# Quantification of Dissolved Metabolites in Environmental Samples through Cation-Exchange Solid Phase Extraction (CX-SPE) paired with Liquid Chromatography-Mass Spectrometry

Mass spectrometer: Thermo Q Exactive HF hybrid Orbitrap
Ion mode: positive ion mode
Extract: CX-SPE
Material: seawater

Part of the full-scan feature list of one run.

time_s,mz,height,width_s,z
5,90.092,1.6e7,3,-
5,97.077,1.8e6,3,-
5,163.098,4.7e5,3,-
5,102.055,3.4e5,3,-
5,230.085,2.5e5,3,-
5,100.051,2.5e5,3,-
5,116.071,2.4e5,3,-
5,98.061,2.2e5,3,-
5,89.035,2.1e5,5,-
5,101.035,2.0e5,4,-
5,122.060,1.5e5,7,-
5,114.055,1.4e5,5,-
5,144.102,1.2e5,5,-
5,144.138,1.2e5,6,-
6,214.090,1.9e8,4,1
6,84.056,3.9e7,3,-
6,158.027,2.3e7,4,1
6,124.087,1.1e7,4,1
6,141.001,6.2e6,4,1
6,126.066,5.5e6,3,-
6,60.045,4.2e6,3,1
6,81.045,4.0e6,3,-
6,77.039,3.1e6,3,-
6,231.116,2.6e6,5,1
6,212.074,2.4e6,4,1
6,99.056,2.2e6,4,-
6,125.082,1.7e6,3,-
6,112.064,1.3e6,3,-
6,102.092,1.3e6,30,1
6,112.051,1.3e6,3,-
6,149.082,1.1e6,4,-
6,167.093,9.1e5,4,-
6,95.050,8.9e5,4,-
6,219.048,8.6e5,4,-
6,96.056,7.2e5,4,-
6,105.045,6.9e5,4,-
6,228.069,6.7e5,4,-
6,100.040,5.7e5,4,-
6,91.055,4.7e5,4,-
6,86.061,4.5e5,30,-
6,111.079,4.0e5,6,-
6,72.045,3.8e5,4,-
6,71.061,3.8e5,3,-
6,210.058,3.7e5,5,-
6,138.066,3.7e5,6,-
6,93.045,3.5e5,4,-
6,111.067,2.9e5,5,-
6,170.027,2.9e5,5,-
6,71.050,2.3e5,3,-
6,139.074,1.9e5,6,-
6,107.050,1.6e5,5,-
6,113.060,1.4e5,4,-
7,85.040,2.4e7,3,-
7,123.079,1.6e7,5,-
7,120.056,3.0e6,5,-
7,68.050,1.9e6,4,-
7,66.035,8.7e5,5,-
7,73.065,6.3e5,5,-
7,69.045,4.7e5,3,-
7,97.040,3.3e5,4,-
7,83.086,1.9e5,4,-
7,162.078,1.5e5,5,-
7,113.035,1.2e5,4,-
7,95.086,1.2e5,5,-
8,74.097,4.1e7,4,1
8,88.076,3.3e6,5,-
8,125.108,2.4e6,5,1
8,72.082,2.4e6,12,1
8,99.092,2.1e6,5,1
8,102.128,1.4e6,5,-
8,100.113,9.2e5,10,-
8,115.123,7.6e5,7,-
8,114.092,7.5e5,5,-
8,117.114,6.8e5,7,-
8,118.087,5.5e5,35,-
8,168.069,4.5e5,6,-
8,70.066,4.4e5,11,-
8,141.139,3.5e5,5,-
8,98.097,3.3e5,5,-
8,96.081,2.9e5,5,-
8,167.154,2.3e5,5,-
8,117.139,2.2e5,6,-
8,67.042,2.2e5,4,-
8,94.066,1.6e5,38,-
8,118.123,1.4e5,5,-
9,73.077,2.0e6,6,-
9,61.040,3.4e5,10,-
9,73.040,3.3e5,14,-
9,153.090,3.0e5,10,-
10,296.046,2.4e6,10,1
10,149.024,1.3e6,28,1
10,257.154,3.6e5,10,-
10,194.085,3.2e5,80,-
10,223.097,3.0e5,11,1
10,341.104,3.0e5,10,-
10,269.035,2.7e5,14,-
10,429.279,1.7e5,10,-
10,256.133,1.6e5,6,-
10,285.181,1.6e5,11,-
10,284.197,1.1e5,8,-
11,270.148,1.6e6,59,1
11,93.022,1.5e6,23,-
11,95.019,5.2e5,22,-
11,177.055,3.9e5,23,1
13,309.041,4.5e6,56,1
13,354.099,8.2e5,35,1
14,441.271,2.5e5,80,1
15,75.056,3.1e5,10,-
16,340.084,2.3e5,79,-
16,213.095,1.2e5,11,-
17,62.983,1.5e5,85,-
18,70.066,2.1e5,11,-
24,128.954,2.6e5,82,-
24,212.033,1.5e5,80,-
25,368.099,6.0e5,79,-
29,75.056,3.3e5,58,-
45,130.159,2.9e5,358,-
47,92.037,2.9e6,755,-
48,125.082,5.0e5,83,-
48,105.045,1.3e5,29,-
53,70.066,2.1e5,25,-
66,214.100,2.2e5,81,-
67,102.092,3.0e5,8,-
71,367.094,9.9e6,79,-
71,109.076,2.1e5,38,-
71,429.016,1.8e5,73,-
72,445.165,4.8e5,103,-
72,91.030,3.4e5,336,-
74,411.990,1.8e5,77,-
76,105.045,1.4e5,96,-
82,75.056,3.4e5,65,-
83,336.196,5.6e5,8,1
86,328.101,7.5e5,9,1
87,236.165,3.5e5,7,1
87,473.265,2.9e5,12,1
87,341.186,1.3e5,7,-
88,283.133,4.0e5,8,1
88,265.123,3.4e5,8,1
88,328.191,2.2e5,7,1
88,237.149,1.7e5,7,-
89,280.134,6.5e5,7,1
89,237.128,2.7e5,7,1
91,255.159,1.4e6,7,1
91,272.186,8.4e5,7,1
91,300.217,5.9e5,7,1
91,313.212,1.6e5,7,-
91,415.212,1.3e5,28,-
91,432.238,1.3e5,24,1
92,237.091,3.2e5,6,1
92,195.138,1.9e5,9,-
92,239.164,1.7e5,13,1
93,255.102,1.7e5,6,-
94,300.069,3.9e6,7,1
94,358.122,2.3e5,8,1
96,101.060,2.7e5,12,-
96,191.128,1.8e5,16,-
97,163.076,5.4e5,11,1
97,239.128,3.7e5,11,1
97,155.047,2.8e5,8,-
97,228.196,2.0e5,514,-
97,269.154,1.9e5,14,1
97,365.207,1.1e5,428,-
97,183.078,1.9e6,8,1
97,98.985,9.6e5,8,-
97,158.027,6.0e5,15,-
97,141.001,3.7e5,15,-
97,140.011,2.1e5,7,-
97,172.170,1.6e5,11,-
97,192.138,1.3e5,14,-
98,214.090,9.9e6,15,1
98,118.065,2.7e6,15,1
98,231.116,6.8e5,14,1
99,158.154,3.6e5,10,-
99,173.081,1.3e5,8,-
100,199.181,4.0e6,13,1
100,228.069,2.6e5,10,-
100,224.186,1.9e5,8,-
100,167.107,1.7e5,12,-
100,105.034,1.7e5,14,-
100,234.134,1.7e5,9,-
100,272.143,1.4e5,17,-
101,423.183,6.3e5,89,-
101,207.159,4.8e5,8,1
101,217.107,4.8e5,8,1
101,264.069,1.3e5,6,-
102,89.060,3.3e6,7,1
102,211.097,2.1e5,9,-
103,163.133,5.3e7,7,1
103,180.160,8.8e6,7,1
103,107.071,7.9e6,7,1
103,142.123,1.2e6,8,1
103,130.086,1.2e6,7,1
103,185.115,9.0e5,6,1
103,144.138,8.4e5,8,1
103,101.097,8.2e5,7,-
103,251.185,7.3e5,9,1
103,149.060,5.5e5,8,1
103,83.086,5.2e5,7,-
103,225.196,3.0e5,17,1
103,257.234,2.7e5,11,1
103,145.122,2.2e5,7,-
103,148.097,1.7e5,7,-
103,153.091,1.4e5,17,-
103,230.175,1.2e5,9,-
104,188.107,2.0e5,11,-
104,266.173,1.7e5,7,-
105,208.191,4.0e5,6,1
106,171.149,2.2e7,9,1
106,229.203,1.1e6,8,1
106,226.180,1.0e6,7,1
106,244.191,7.3e5,8,1
106,149.117,5.3e5,7,-
106,302.244,2.8e5,7,1
106,130.123,2.4e5,10,-
106,89.072,2.1e5,10,-
106,230.085,1.9e5,9,-
106,93.041,1.8e5,660,-
106,204.102,1.5e5,13,-
106,183.102,1.5e5,11,-
106,289.249,1.5e5,7,-
106,196.170,2.7e7,12,1
106,213.160,2.6e5,11,1
106,366.312,1.2e5,6,-
107,198.185,1.3e6,12,1
107,73.066,6.3e5,9,-
107,102.092,4.4e5,13,-
107,194.118,2.4e5,35,-
107,145.134,1.4e5,8,-
107,172.147,1.4e5,8,-
108,254.223,1.8e6,11,1
108,179.064,4.6e5,9,1
108,379.332,4.4e5,8,1
108,179.128,2.1e5,6,-
108,80.050,1.6e5,43,-
108,391.332,1.5e5,8,-
108,109.102,1.3e5,17,-
108,221.075,1.1e5,11,-
109,194.154,2.2e6,11,1
109,252.207,1.9e5,11,-
109,116.107,1.7e5,9,-
109,432.281,1.5e5,10,-
110,184.170,7.0e7,12,1
110,367.332,7.3e5,8,1
110,238.201,2.8e5,6,-
110,117.091,2.0e5,10,-
110,187.075,1.7e5,9,-
110,208.133,1.5e5,9,-
110,91.055,1.2e5,49,-
111,193.144,8.3e5,7,-
111,242.223,5.0e5,10,-
111,210.170,2.3e5,6,-
111,156.138,2.3e5,13,-
111,388.254,2.3e5,9,-
111,122.097,1.4e5,37,-
111,215.053,1.4e5,10,-
111,313.176,1.3e5,426,1
111,136.076,1.1e5,8,-
112,135.102,1.6e6,6,1
112,139.075,4.3e5,6,-
112,182.154,1.9e5,13,-
113,165.112,4.2e5,7,-
113,302.196,4.1e5,8,1
113,159.113,3.0e5,7,-
113,344.228,2.7e5,8,1
113,182.139,1.8e5,7,-
113,176.107,1.5e5,12,-
113,152.128,1.2e5,6,-
114,212.165,2.4e5,9,-
114,72.045,1.9e5,14,-
114,230.175,1.4e5,7,-
115,173.060,9.5e5,8,1
116,125.036,2.9e5,6,-
116,157.134,2.2e5,7,-
116,115.076,1.2e5,8,-
117,166.086,1.1e6,7,1
117,162.091,2.1e5,12,-
117,125.060,1.4e5,7,-
117,187.144,1.3e5,8,-
118,300.202,3.0e5,7,-
118,283.175,1.7e5,7,-
118,198.055,1.1e5,15,-
118,126.092,2.3e5,9,-
118,154.086,1.9e5,8,-
118,456.074,1.5e5,6,-
118,128.071,1.2e5,6,-
119,317.128,8.4e5,5,1
119,244.986,2.8e5,6,-
119,428.276,2.2e5,30,1
119,179.128,1.6e5,9,-
120,148.076,1.8e5,9,-
120,286.012,1.2e5,6,-
121,167.107,1.9e5,9,-
122,239.149,6.9e5,7,1
122,256.176,2.4e5,7,-
124,100.076,2.8e6,8,1
124,94.066,1.8e5,24,-
125,117.103,5.2e5,7,1
125,140.107,2.6e5,11,1
126,172.133,3.7e5,10,1
126,198.149,1.7e5,9,-
126,135.102,1.2e5,7,-
127,134.071,1.7e5,8,-
127,112.076,1.5e5,27,-
128,114.092,1.2e7,6,1
128,303.112,1.9e5,7,-
128,96.081,1.2e5,12,-
129,195.123,2.4e6,6,1
129,212.149,2.9e5,6,-
129,103.087,1.6e5,6,-
129,240.181,1.5e5,7,-
129,123.056,1.2e5,10,-
130,138.091,2.7e5,14,1
130,128.107,2.0e5,24,-
131,214.050,1.8e5,9,-
131,200.071,1.8e5,10,-
133,160.076,1.1e5,11,-
134,158.118,5.3e5,7,1
134,227.175,2.1e5,6,-
134,146.060,1.5e5,7,-
134,140.034,6.9e5,5,-
134,211.144,4.3e5,4,-
134,124.076,3.7e5,7,-
134,180.102,3.6e5,6,-
134,125.071,3.3e5,23,-
134,122.024,2.9e5,5,-
134,239.139,2.7e5,7,-
134,188.071,2.3e5,8,-
134,98.061,1.8e5,5,-
134,116.017,1.4e5,4,-
134,187.144,1.4e5,4,-
134,137.071,1.3e5,8,-
134,180.066,1.3e5,7,-
134,155.107,1.2e5,5,-
135,100.076,3.2e6,6,1
135,151.097,2.9e6,4,1
135,174.055,2.2e6,4,1
135,166.086,2.1e6,5,1
135,152.071,1.8e6,4,1
135,168.123,1.0e6,4,-
135,110.060,5.7e5,6,-
135,156.102,5.7e5,4,-
135,168.102,4.4e5,5,-
135,74.061,4.3e5,9,-
135,196.155,4.1e5,4,-
135,228.123,4.0e5,4,-
135,88.040,3.6e5,4,-
135,174.113,3.4e5,4,-
135,199.108,3.4e5,6,-
135,197.129,3.1e5,4,-
135,130.086,3.0e5,12,-
135,89.060,2.9e5,4,-
135,184.133,2.4e5,5,-
135,200.128,2.4e5,5,-
135,135.097,2.2e5,10,1
135,223.108,2.1e5,5,-
135,196.097,2.0e5,6,-
135,150.076,1.9e5,4,-
135,181.097,1.9e5,6,-
135,194.081,1.9e5,4,-
135,164.071,1.9e5,5,-
135,210.113,1.8e5,6,-
135,132.102,1.7e5,5,-
135,142.086,1.7e5,28,-
135,172.097,1.6e5,5,-
135,182.081,1.6e5,5,-
135,198.113,1.5e5,6,-
135,178.086,1.5e5,10,-
135,159.113,1.4e5,8,-
135,209.092,1.4e5,5,-
135,421.093,1.4e5,6,-
135,224.128,1.4e5,5,-
135,169.097,1.4e5,6,-
135,139.087,1.3e5,21,-
135,227.139,1.2e5,6,-
135,189.066,1.2e5,4,-
135,208.097,1.2e5,11,-
135,303.203,1.2e5,5,-
135,167.082,1.2e5,6,-
135,183.113,1.1e5,6,-
135,141.102,1.1e5,6,-
135,225.123,1.1e5,4,-
135,202.144,1.1e5,5,-
135,217.107,1.1e5,5,-
135,153.066,1.1e5,6,-
136,124.087,3.0e6,6,1
136,186.113,1.1e6,5,1
136,125.082,1.0e6,7,1
136,138.055,7.0e5,5,-
136,144.102,6.6e5,6,-
136,170.118,5.0e5,6,-
136,188.128,3.1e5,6,-
136,187.108,1.8e5,7,-
136,181.061,1.8e5,5,-
136,82.066,1.7e5,6,-
136,190.050,1.6e5,7,-
136,163.098,1.2e5,7,-
136,134.060,1.2e5,5,-
137,171.113,2.3e6,550,-
137,98.072,3.6e5,9,-
137,246.182,1.5e5,5,-
